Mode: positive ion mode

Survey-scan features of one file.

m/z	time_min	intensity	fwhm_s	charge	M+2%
790.568	10.60	7.0e4	1	1	37
764.555	10.60	6.5e4	2	1	-
349.184	10.60	5.2e4	2	1	-
834.596	10.60	4.9e4	2	-	-
305.157	10.60	2.9e4	2	1	-
816.585	10.60	2.8e4	1	1	-
432.166	10.60	2.1e4	1	-	-
824.537	10.60	2.0e4	2	1	-
784.581	10.60	7.1e5	2	1	-
768.586	10.60	2.5e5	2	1	13
214.918	10.60	2.3e5	2	-	-
832.579	10.60	9.0e4	2	1	-
742.571	10.60	9.0e4	2	1	-
758.849	10.60	8.6e4	2	-	-
812.613	10.60	7.1e4	3	-	-
239.966	10.60	5.1e4	2	-	-
494.810	10.60	3.6e4	2	-	-
344.874	10.60	3.5e4	1	-	-
766.570	10.60	3.2e4	2	-	-
474.833	10.60	2.4e4	1	-	-
760.863	10.60	2.4e4	1	-	-
778.551	10.60	2.3e4	2	1	-
842.521	10.60	2.2e4	1	-	-
309.087	10.60	2.0e4	1	-	-
758.567	10.61	2.2e6	2	1	-
760.580	10.61	1.1e6	2	1	8
786.600	10.61	5.1e5	2	1	-
788.615	10.61	5.0e5	2	1	-
732.553	10.61	3.1e5	2	1	-
746.604	10.61	2.8e5	2	1	13
398.762	10.61	1.8e5	2	2	-
478.330	10.61	1.4e5	2	1	-
734.566	10.61	1.4e5	2	1	-
772.619	10.61	1.2e5	2	1	79
813.681	10.61	9.4e4	2	-	-
399.768	10.61	9.1e4	2	2	-
814.633	10.61	8.8e4	2	1	-
703.572	10.61	7.4e4	2	1	-
411.770	10.61	5.0e4	2	2	-
413.785	10.61	4.3e4	2	2	-
